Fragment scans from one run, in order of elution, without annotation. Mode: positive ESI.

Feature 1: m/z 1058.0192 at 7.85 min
184.084(40) 243.105(60) 244.110(40) 459.194(60) 564.787(40) 606.836(40) 613.191(60) 620.836(40) 621.348(40) 631.375(60) 657.929(40) 671.869(40) 706.394(40) 755.404(60) 755.918(100) 1054.416(60) 1055.325(60) 1055.443(60) 1055.580(80) 1055.681(80) 1055.836(80) 1055.950(60)

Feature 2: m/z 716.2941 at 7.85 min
70.067(3) 86.100(3) 135.070(3) 136.068(3) 150.197(1) 152.097(1) 159.065(1) 169.876(1) 180.092(100) 184.082(4) 190.969(3) 203.998(1) 236.734(1) 251.902(1) 260.093(1) 266.059(1) 288.134(1) 312.071(3) 376.173(3) 410.031(3) 428.062(3) 635.198(3)

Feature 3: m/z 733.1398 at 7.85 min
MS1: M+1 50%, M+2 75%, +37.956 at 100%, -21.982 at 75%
70.068(6) 104.054(6) 153.103(3) 161.854(3) 180.096(9) 184.080(23) 199.116(3) 227.105(3) 246.141(3) 253.126(3) 259.108(3) 263.206(3) 266.160(6) 288.126(3) 296.892(3) 306.886(3) 355.080(3) 357.297(3) 364.332(3) 366.150(3) 635.159(100) 716.403(9)

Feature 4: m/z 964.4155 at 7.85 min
102.018(4) 120.083(7) 168.078(4) 184.086(7) 204.089(4) 234.118(4) 323.216(4) 342.144(4) 366.166(4) 383.175(4) 401.183(9) 410.219(4) 437.208(7) 528.232(11) 546.228(4) 613.198(4) 635.156(4) 655.152(4) 668.333(4) 802.351(9) 946.405(11) 964.401(100)

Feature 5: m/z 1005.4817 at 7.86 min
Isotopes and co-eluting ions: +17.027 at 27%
70.066(67) 184.084(67) 324.379(33) 348.065(33) 355.101(33) 367.143(67) 368.307(33) 388.262(33) 394.110(100) 402.448(33) 616.177(67) 635.163(67) 683.353(67) 811.889(33) 821.399(33) 878.948(67) 887.489(67) 964.384(100) 964.511(67) 964.707(67) 1002.327(67) 1003.039(67)

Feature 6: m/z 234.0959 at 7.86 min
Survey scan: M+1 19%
56.053(7) 78.035(3) 80.052(11) 83.053(5) 84.046(17) 101.063(3) 106.033(5) 111.049(3) 112.041(2) 123.058(100) 129.059(2) 155.081(3)

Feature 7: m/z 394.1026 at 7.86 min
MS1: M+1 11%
67.005(2) 78.034(2) 81.037(1) 84.049(1) 86.036(7) 97.053(39) 104.109(1) 106.033(1) 112.064(2) 123.063(4) 130.049(1) 136.068(1) 137.056(1) 152.064(2) 154.088(2) 165.036(2) 182.083(100) 211.088(2) 278.108(3) 281.038(2) 298.060(2) 309.074(4)

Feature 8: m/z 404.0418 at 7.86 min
95.029(2) 97.053(9) 112.055(100) 163.879(2) 177.006(2) 182.087(9) 184.078(7) 208.085(2) 260.080(2) 262.750(2) 262.882(2) 263.815(2) 263.974(2) 264.095(2) 264.733(2) 267.723(2) 269.006(2) 271.142(2) 284.939(2) 309.066(2) 324.050(2) 394.079(2)

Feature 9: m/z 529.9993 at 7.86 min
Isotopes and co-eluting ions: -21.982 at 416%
97.029(13) 112.058(25) 184.076(25) 200.945(13) 206.069(13) 232.086(13) 235.091(13) 250.110(13) 273.173(13) 280.911(25) 296.967(38) 298.199(13) 324.099(13) 366.841(13) 376.934(100) 394.933(13) 415.946(13) 432.002(13) 440.131(13) 450.007(13) 453.017(13) 530.006(25)

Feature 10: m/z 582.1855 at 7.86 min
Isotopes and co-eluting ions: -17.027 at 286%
97.028(67) 177.044(67) 184.084(67) 184.991(33) 206.061(33) 209.055(33) 243.083(33) 250.090(33) 258.069(33) 306.064(33) 323.105(33) 355.083(100) 361.031(33) 371.196(33) 378.113(33) 399.156(33) 424.065(33) 446.178(33) 453.182(100) 454.364(33) 484.140(67) 565.144(67)

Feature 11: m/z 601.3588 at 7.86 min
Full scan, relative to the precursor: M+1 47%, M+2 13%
70.071(2) 104.107(2) 126.056(3) 167.121(2) 195.119(8) 213.131(10) 292.189(2) 310.189(15) 389.237(2) 407.244(96) 504.294(15) 601.364(100)

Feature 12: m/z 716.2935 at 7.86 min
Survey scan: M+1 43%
70.068(5) 72.078(2) 126.057(2) 138.072(5) 180.096(100) 184.078(5) 189.148(2) 213.131(7) 282.189(2) 292.182(5) 307.822(2) 310.194(2) 343.177(2) 344.175(2) 389.212(2) 390.311(2) 407.238(15) 414.025(2) 445.072(2) 504.300(7) 519.720(2) 601.364(24)

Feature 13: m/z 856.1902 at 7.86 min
86.098(19) 180.099(19) 184.078(19) 187.124(10) 223.103(10) 238.002(10) 239.851(10) 308.128(10) 314.167(10) 318.702(10) 377.297(19) 393.195(10) 426.267(10) 429.028(10) 445.015(10) 467.234(10) 477.260(10) 484.128(10) 716.410(19) 784.191(19) 820.204(19) 856.182(100)

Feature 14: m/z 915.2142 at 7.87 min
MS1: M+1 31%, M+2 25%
70.066(4) 86.100(2) 120.085(2) 179.049(4) 184.086(4) 188.106(2) 194.885(2) 204.095(4) 233.066(2) 244.096(2) 308.101(100) 310.127(2) 343.800(2) 364.189(2) 381.224(2) 382.289(2) 386.851(2) 583.071(4) 712.132(63) 781.886(4) 882.468(4) 912.299(4)

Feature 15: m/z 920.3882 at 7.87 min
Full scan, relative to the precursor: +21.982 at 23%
168.063(6) 174.222(3) 174.920(3) 184.082(3) 190.096(3) 204.097(6) 298.109(9) 308.108(6) 357.157(24) 366.155(16) 393.173(17) 528.216(39) 546.215(6) 596.254(6) 613.188(6) 712.155(9) 758.327(16) 902.397(6) 915.315(9) 915.464(6) 915.626(9) 920.399(100)

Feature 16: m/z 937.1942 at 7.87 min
204.093(31) 227.107(16) 274.059(16) 298.119(16) 302.111(16) 330.079(31) 341.038(16) 366.327(16) 367.151(16) 393.173(16) 427.004(16) 479.116(16) 496.022(16) 528.206(31) 613.198(62) 630.119(31) 731.296(31) 734.107(100) 786.459(31) 915.634(31) 920.378(62) 920.501(31)

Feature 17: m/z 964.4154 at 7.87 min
60.045(16) 104.932(16) 154.055(16) 168.076(16) 184.082(16) 204.091(16) 219.056(16) 234.112(31) 259.808(16) 330.161(16) 371.161(16) 401.175(47) 437.211(31) 502.018(16) 528.222(16) 546.228(16) 555.325(16) 563.618(16) 621.558(16) 637.992(16) 693.030(16) 964.428(100)

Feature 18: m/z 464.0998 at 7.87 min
97.030(2) 136.068(3) 162.085(2) 184.082(2) 188.065(2) 206.081(2) 234.077(3) 252.085(100) 464.094(3)

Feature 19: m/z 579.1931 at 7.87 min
136.063(16) 136.931(8) 144.092(8) 145.061(8) 148.062(16) 172.987(8) 184.082(8) 192.062(8) 199.068(8) 201.042(16) 209.116(8) 214.267(8) 229.041(16) 231.049(24) 234.068(8) 252.083(100) 286.066(16) 288.076(8) 304.073(41) 375.118(24) 450.150(32) 504.167(16)

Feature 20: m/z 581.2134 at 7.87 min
70.067(25) 86.099(25) 177.038(25) 181.096(25) 184.074(25) 185.073(25) 199.116(25) 203.054(50) 206.024(25) 207.974(25) 233.055(25) 304.088(25) 306.069(25) 323.122(100) 377.119(25) 396.311(25) 424.073(25) 452.168(75) 465.989(25) 504.142(25) 506.170(50) 563.198(50)

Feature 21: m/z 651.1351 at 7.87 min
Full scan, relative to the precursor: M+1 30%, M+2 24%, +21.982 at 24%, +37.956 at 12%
51.894(2) 70.065(3) 86.096(2) 104.104(2) 114.119(2) 144.832(2) 168.968(2) 199.124(2) 233.035(2) 249.301(2) 288.057(2) 315.176(3) 344.044(3) 346.052(3) 378.028(3) 393.039(3) 522.077(14) 576.091(5) 589.120(3) 633.138(8) 634.125(3) 651.129(100)

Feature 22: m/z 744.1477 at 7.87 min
97.029(3) 136.064(13) 232.090(9) 235.078(1) 312.070(1) 330.081(2) 335.076(1) 410.048(4) 428.056(2) 468.982(1) 490.002(7) 506.081(2) 508.021(41) 522.083(1) 524.079(2) 586.037(2) 602.188(2) 604.045(100) 622.062(21) 649.405(1) 651.136(5) 693.688(1)

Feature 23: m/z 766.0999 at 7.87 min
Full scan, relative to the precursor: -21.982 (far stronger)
72.084(12) 84.048(12) 101.077(12) 136.064(18) 227.109(6) 232.090(12) 238.872(6) 257.153(6) 271.130(6) 296.965(6) 302.131(6) 410.022(12) 432.034(18) 508.024(57) 530.013(18) 604.055(100) 622.080(24) 626.033(53) 644.052(31) 668.100(18) 744.071(12) 766.102(12)

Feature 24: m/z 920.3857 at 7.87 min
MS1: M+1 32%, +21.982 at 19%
184.085(8) 190.085(4) 204.090(17) 220.982(4) 222.109(4) 226.090(4) 297.132(4) 298.116(17) 357.154(21) 361.127(4) 366.155(13) 393.184(21) 528.212(60) 530.013(4) 539.146(4) 546.218(13) 613.201(8) 613.365(8) 626.026(8) 758.346(13) 902.405(13) 920.385(100)

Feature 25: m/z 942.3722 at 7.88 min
72.081(13) 208.245(7) 238.093(7) 303.104(13) 356.238(7) 357.154(7) 368.345(7) 393.150(7) 417.779(7) 481.049(7) 486.211(7) 504.215(7) 580.220(13) 613.184(13) 758.327(13) 842.509(13) 842.713(27) 849.475(13) 862.938(13) 920.377(60) 920.501(13) 942.375(100)

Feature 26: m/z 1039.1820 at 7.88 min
308.103(33) 309.145(33) 384.190(33) 424.171(33) 436.142(33) 449.515(33) 451.436(33) 484.140(33) 495.755(33) 526.776(33) 569.861(33) 613.208(33) 614.187(33) 635.177(67) 653.394(67) 679.343(33) 698.368(33) 790.365(67) 842.501(100) 842.722(67) 842.901(67) 942.388(67)

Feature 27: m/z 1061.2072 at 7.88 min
86.101(16) 120.052(16) 184.070(16) 216.007(16) 234.802(16) 288.687(16) 340.734(16) 347.761(16) 375.353(16) 406.240(16) 433.853(16) 473.127(16) 482.959(16) 484.128(16) 526.443(32) 594.340(16) 604.245(16) 613.198(16) 631.470(16) 635.191(32) 1039.541(32) 1061.217(100)

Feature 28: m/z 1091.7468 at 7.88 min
184.084(1) 192.130(1) 337.029(1) 827.811(1) 1039.093(1) 1061.034(1) 1061.258(1) 1061.574(1) 1064.745(1) 1073.411(1) 1080.375(1) 1082.150(1) 1085.851(1) 1088.229(1) 1088.381(1) 1088.516(1) 1088.664(1) 1088.794(1) 1089.184(1) 1089.815(1) 1089.935(1) 1091.759(100)

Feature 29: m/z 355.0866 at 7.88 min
70.066(20) 76.024(80) 84.046(80) 96.981(20) 116.019(100) 130.050(100) 131.057(40) 132.047(20) 142.037(60) 144.021(40) 162.033(60) 163.047(20) 164.023(20) 177.040(20) 179.050(40) 184.091(20) 185.044(20) 187.043(20) 189.047(20) 199.080(20) 204.042(20) 231.055(40)

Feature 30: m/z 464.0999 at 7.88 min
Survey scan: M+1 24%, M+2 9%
136.071(2) 162.082(2) 206.079(2) 234.068(3) 252.080(100) 341.030(2) 343.031(2)

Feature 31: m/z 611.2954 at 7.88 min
60.044(6) 86.101(6) 101.072(6) 102.055(6) 129.073(8) 130.057(8) 177.038(6) 184.078(100) 200.109(6) 204.090(6) 221.093(6) 240.106(8) 252.080(24) 318.140(6) 329.150(6) 355.082(8) 356.092(8) 421.103(6) 464.110(6) 482.123(6) 547.299(6) 575.076(8)

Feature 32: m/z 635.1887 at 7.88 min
70.066(4) 184.091(3) 216.747(3) 251.077(3) 278.077(7) 296.101(5) 310.063(3) 320.048(3) 330.092(3) 344.057(3) 362.055(14) 377.064(14) 404.059(3) 449.098(3) 488.109(4) 506.116(100) 560.123(3) 574.823(3) 578.154(3) 599.164(3) 617.158(19) 618.146(4)

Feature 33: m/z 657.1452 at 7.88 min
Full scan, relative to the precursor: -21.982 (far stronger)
146.961(4) 190.108(4) 204.090(4) 216.114(4) 240.114(4) 254.193(4) 292.114(8) 296.084(4) 311.118(4) 315.069(4) 318.087(4) 323.855(4) 348.918(4) 350.027(4) 352.057(8) 355.082(4) 362.055(8) 427.117(8) 506.126(24) 528.092(8) 635.170(100) 657.146(46)

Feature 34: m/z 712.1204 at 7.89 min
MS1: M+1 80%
70.066(27) 86.098(13) 92.972(13) 120.071(13) 122.075(13) 156.852(13) 164.038(13) 170.804(13) 179.054(27) 184.080(13) 222.990(13) 230.201(13) 233.076(13) 242.085(13) 274.256(13) 286.138(13) 308.108(100) 313.303(13) 348.073(13) 614.207(27) 657.139(40) 712.117(27)

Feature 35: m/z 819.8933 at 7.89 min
55.056(8) 70.068(4) 72.081(4) 114.945(4) 115.916(4) 120.088(4) 130.143(4) 146.978(4) 184.082(8) 206.063(4) 236.733(4) 255.064(4) 258.161(8) 277.016(4) 308.111(4) 330.130(4) 334.909(4) 364.194(4) 385.169(4) 400.201(8) 423.223(4) 819.893(100)

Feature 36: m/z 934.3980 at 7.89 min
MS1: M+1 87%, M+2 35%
168.069(20) 184.087(40) 186.080(20) 204.098(80) 226.102(20) 247.098(20) 323.110(20) 336.911(20) 366.160(80) 371.185(20) 407.195(80) 409.462(20) 428.062(40) 435.148(20) 460.300(20) 484.486(20) 528.205(100) 772.338(80) 819.885(60) 820.231(40) 916.408(40) 931.500(40)

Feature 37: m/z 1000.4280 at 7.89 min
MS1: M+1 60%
164.003(14) 247.246(14) 254.974(14) 293.078(14) 295.260(14) 341.186(14) 344.216(14) 353.268(14) 366.150(14) 367.145(28) 383.703(14) 508.582(14) 515.569(14) 517.268(14) 525.257(14) 547.286(14) 547.598(14) 550.532(14) 570.327(14) 613.180(14) 621.354(28) 934.427(100)

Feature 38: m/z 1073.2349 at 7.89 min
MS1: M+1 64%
184.072(1) 204.016(1) 221.825(1) 235.820(1) 330.071(2) 367.140(1) 384.706(1) 459.275(1) 464.155(4) 486.065(1) 486.403(1) 509.375(2) 566.217(5) 646.186(8) 647.198(2) 664.219(2) 827.666(2) 944.218(6) 1000.449(5) 1053.827(2) 1055.246(2) 1073.241(100)

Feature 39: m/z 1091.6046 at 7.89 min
214.086(8) 218.987(8) 250.795(8) 283.865(8) 288.967(8) 309.941(8) 464.197(8) 484.548(8) 510.041(8) 613.212(8) 615.197(8) 646.175(16) 678.255(8) 785.430(8) 786.518(8) 816.797(8) 1053.827(16) 1054.023(16) 1073.223(100) 1073.379(16) 1088.256(16) 1089.448(16)

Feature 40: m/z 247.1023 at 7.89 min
70.074(4) 84.047(4) 90.007(4) 92.031(4) 112.045(4) 119.044(8) 135.043(4) 136.064(100) 148.075(8) 149.072(8) 155.075(3) 156.157(3) 157.874(3) 158.114(4) 174.087(4) 176.067(4) 177.066(4) 190.077(8) 192.056(4) 201.092(8) 212.077(4) 230.082(4)

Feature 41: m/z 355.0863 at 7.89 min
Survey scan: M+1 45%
126.013(50) 130.055(50) 135.047(50) 136.066(100) 137.064(100) 145.001(50) 163.045(50) 165.069(50) 181.062(50) 186.081(50) 229.941(43) 231.128(50) 233.263(43) 234.903(43) 238.009(43) 239.118(43) 244.775(43) 245.962(43) 246.096(43) 249.883(43) 250.098(43) 337.114(50)

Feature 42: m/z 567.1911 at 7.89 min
64.945(7) 84.053(7) 86.099(7) 130.050(7) 136.066(14) 162.030(14) 179.056(36) 184.085(14) 225.064(7) 233.076(21) 244.147(7) 260.095(7) 262.082(7) 290.105(7) 292.076(14) 308.103(100) 310.176(7) 314.266(7) 321.321(7) 438.102(14) 492.135(14) 549.201(14)

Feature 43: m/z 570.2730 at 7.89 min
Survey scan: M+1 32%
93.924(16) 111.033(16) 131.028(16) 136.069(16) 168.103(16) 169.901(31) 179.039(16) 188.190(16) 190.125(16) 204.918(16) 235.214(16) 243.144(16) 245.065(16) 246.156(100) 252.083(16) 262.044(16) 286.716(16) 308.101(31) 408.214(31) 477.103(31) 530.012(31) 570.273(78)

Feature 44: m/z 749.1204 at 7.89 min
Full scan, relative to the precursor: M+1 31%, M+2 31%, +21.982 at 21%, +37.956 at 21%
70.071(4) 91.987(4) 101.071(4) 173.087(4) 177.824(4) 184.089(4) 190.185(4) 204.094(4) 213.090(4) 213.812(4) 245.101(4) 272.778(4) 328.044(4) 344.026(4) 477.198(4) 522.070(4) 552.265(4) 570.260(4) 649.083(4) 651.143(100) 669.187(4) 684.193(4)

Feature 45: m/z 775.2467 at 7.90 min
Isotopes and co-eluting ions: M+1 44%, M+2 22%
43.941(10) 70.072(10) 108.913(10) 184.080(10) 256.083(10) 260.118(10) 274.096(31) 307.736(10) 312.381(10) 355.088(21) 421.117(21) 484.130(66) 550.146(41) 579.831(21) 613.177(21) 646.204(21) 651.147(31) 706.155(21) 721.210(31) 739.241(21) 757.239(41) 775.255(100)

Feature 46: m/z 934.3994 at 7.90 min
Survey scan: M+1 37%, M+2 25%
134.151(2) 180.828(2) 184.080(4) 193.942(2) 195.975(2) 204.092(4) 208.061(4) 220.842(2) 274.093(2) 311.137(2) 366.152(4) 407.207(7) 528.218(18) 592.242(4) 610.299(4) 613.173(4) 757.239(7) 772.338(9) 873.169(4) 885.262(4) 885.789(4) 934.397(100)

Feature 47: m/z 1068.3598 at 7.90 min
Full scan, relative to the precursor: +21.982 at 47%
181.979(7) 184.080(14) 234.288(7) 240.153(7) 248.849(7) 253.822(7) 291.929(7) 307.048(7) 331.953(7) 339.244(7) 360.735(7) 408.444(7) 426.116(7) 466.775(7) 513.328(7) 538.526(7) 704.852(14) 721.357(14) 852.385(14) 934.401(69) 934.668(14) 1068.357(100)

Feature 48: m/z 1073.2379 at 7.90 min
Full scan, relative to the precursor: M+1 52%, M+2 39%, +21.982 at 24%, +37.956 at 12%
158.875(1) 163.051(1) 184.080(2) 230.088(1) 236.001(1) 330.074(2) 335.092(2) 338.163(1) 339.793(1) 349.199(1) 350.737(1) 367.153(1) 464.146(4) 566.223(5) 646.182(8) 664.186(2) 944.170(5) 1053.836(2) 1055.214(2) 1068.329(2) 1068.591(2) 1073.231(100)

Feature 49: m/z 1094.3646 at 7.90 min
184.083(10) 243.738(5) 297.175(5) 298.339(5) 326.298(5) 332.142(5) 390.308(5) 515.428(5) 524.897(5) 556.093(5) 569.555(10) 646.186(10) 1030.521(10) 1053.822(10) 1054.041(10) 1055.205(10) 1068.518(10) 1073.241(67) 1076.710(10) 1086.009(10) 1091.819(10) 1094.356(100)

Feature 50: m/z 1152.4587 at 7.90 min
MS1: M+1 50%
85.033(1) 127.039(2) 145.052(3) 163.065(7) 184.080(2) 289.105(3) 325.124(71) 451.152(4) 487.178(100) 613.232(3) 649.240(80) 650.261(2) 811.308(54) 973.359(33) 1094.156(3) 1094.361(8) 1094.566(16) 1094.761(3) 1095.026(2) 1135.423(25) 1136.428(2) 1152.469(8)

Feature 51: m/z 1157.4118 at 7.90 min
185.092(5) 198.106(5) 210.242(5) 220.869(5) 258.873(5) 271.135(5) 289.117(5) 294.791(5) 318.125(5) 321.369(5) 325.129(75) 327.131(5) 332.373(5) 340.845(5) 487.184(100) 649.248(48) 811.316(70) 973.390(35) 1135.414(30) 1136.432(10) 1152.464(10) 1152.617(10)

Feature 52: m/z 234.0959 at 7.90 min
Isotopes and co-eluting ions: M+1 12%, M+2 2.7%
56.050(6) 78.034(1) 80.053(5) 83.039(3) 84.047(11) 106.032(3) 112.042(1) 123.060(100)

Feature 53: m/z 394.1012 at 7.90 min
56.053(1) 80.051(2) 83.037(1) 84.046(3) 86.037(7) 96.046(1) 97.053(39) 123.060(34) 127.067(1) 137.061(1) 139.049(1) 140.062(1) 154.083(1) 155.079(1) 165.054(1) 182.083(100) 260.093(1) 298.058(2) 309.066(8) 314.134(2) 377.072(1) 394.098(10)

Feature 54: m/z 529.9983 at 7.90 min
49.965(20) 52.902(20) 70.073(20) 88.885(20) 97.033(40) 107.066(20) 115.087(20) 129.105(20) 136.054(20) 169.111(20) 175.093(20) 182.079(80) 195.154(40) 200.940(20) 206.063(40) 214.185(20) 250.101(100) 280.903(40) 376.939(100) 394.109(40) 450.016(40) 530.006(40)

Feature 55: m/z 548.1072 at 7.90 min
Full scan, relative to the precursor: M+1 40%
97.030(25) 135.076(12) 136.066(100) 137.061(12) 158.049(12) 177.040(12) 183.044(12) 184.076(25) 200.937(12) 206.061(12) 209.761(12) 280.903(25) 428.056(62) 432.031(25) 437.176(49) 450.030(37) 459.133(25) 486.136(25) 508.034(25) 530.006(25) 530.996(25) 539.114(25)

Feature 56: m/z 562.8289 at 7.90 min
70.065(25) 84.082(25) 86.098(25) 88.970(25) 111.043(25) 126.062(25) 129.110(50) 130.050(25) 162.952(25) 171.114(50) 182.094(25) 184.091(50) 253.296(25) 269.123(50) 310.124(25) 341.198(50) 346.088(25) 367.005(25) 374.786(25) 385.323(25) 397.759(25) 562.831(100)

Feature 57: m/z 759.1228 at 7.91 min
84.975(20) 183.152(20) 184.076(20) 224.013(20) 234.101(20) 235.080(80) 252.105(40) 257.171(20) 261.159(20) 282.061(20) 282.949(20) 305.049(20) 306.997(20) 335.202(20) 428.041(40) 470.227(40) 508.015(60) 619.083(40) 620.044(80) 726.170(40) 741.099(60) 742.094(100)

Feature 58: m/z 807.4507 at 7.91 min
70.065(57) 72.083(100) 74.064(23) 86.101(34) 104.053(23) 174.061(34) 183.148(11) 186.091(23) 190.930(11) 194.975(23) 196.156(11) 204.088(11) 211.153(23) 228.956(11) 234.068(11) 355.191(23) 454.879(23) 648.213(23) 657.294(23) 701.937(23) 751.646(23) 807.454(34)

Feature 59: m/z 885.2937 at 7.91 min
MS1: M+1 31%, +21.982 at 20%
72.084(20) 184.082(10) 233.132(10) 263.103(10) 277.040(10) 355.082(20) 484.143(30) 525.302(20) 613.180(100) 614.197(20) 702.090(20) 702.261(20) 729.624(20) 729.814(20) 778.047(20) 807.398(20) 807.921(20) 823.882(20) 842.330(20) 842.513(20) 853.485(20) 885.283(20)

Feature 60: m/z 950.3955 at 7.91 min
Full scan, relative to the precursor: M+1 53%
184.087(50) 204.096(50) 234.111(50) 262.126(50) 296.192(50) 297.110(50) 324.055(50) 331.298(50) 366.128(50) 368.112(50) 369.151(50) 423.199(50) 428.940(50) 480.448(50) 485.251(50) 511.435(50) 528.221(100) 546.208(50) 569.237(50) 601.343(50) 788.340(100) 885.304(100)

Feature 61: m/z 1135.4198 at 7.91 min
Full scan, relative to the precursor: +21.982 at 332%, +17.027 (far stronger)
176.913(12) 184.078(24) 222.126(12) 229.249(12) 274.100(12) 287.990(12) 291.680(12) 296.062(12) 318.305(12) 325.121(100) 343.356(12) 347.903(12) 363.227(12) 365.115(12) 487.181(98) 512.510(12) 649.237(60) 733.928(24) 744.144(24) 811.324(24) 950.398(48) 973.359(24)

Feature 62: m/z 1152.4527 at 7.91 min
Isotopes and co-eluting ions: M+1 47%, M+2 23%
85.031(1) 145.059(1) 163.067(3) 289.103(2) 325.129(80) 326.128(1) 451.152(2) 487.187(100) 488.190(1) 613.218(1) 649.244(86) 650.258(1) 775.309(2) 811.308(63) 973.364(28) 974.403(1) 1135.433(28) 1152.450(7)

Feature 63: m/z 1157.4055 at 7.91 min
325.119(5) 487.190(14) 488.187(1) 613.194(1) 649.240(11) 650.265(1) 652.241(1) 811.292(8) 812.293(1) 973.386(5) 1135.428(6) 1152.459(2) 1157.412(100)

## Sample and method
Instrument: ABI Sciex 6600 TripleTOF
Preparation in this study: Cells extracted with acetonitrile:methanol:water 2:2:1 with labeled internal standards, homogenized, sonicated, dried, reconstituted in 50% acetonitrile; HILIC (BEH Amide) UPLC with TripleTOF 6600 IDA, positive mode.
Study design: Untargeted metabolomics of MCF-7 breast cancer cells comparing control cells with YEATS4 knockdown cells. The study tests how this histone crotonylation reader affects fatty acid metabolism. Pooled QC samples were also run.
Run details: run type: pooled QC; chromatography: Reversed phase; ACQUITY UPLC BEH Amide (100 x 2.1mm,1.7um); sample source: MCF-7 cell; treatment: quality control
Data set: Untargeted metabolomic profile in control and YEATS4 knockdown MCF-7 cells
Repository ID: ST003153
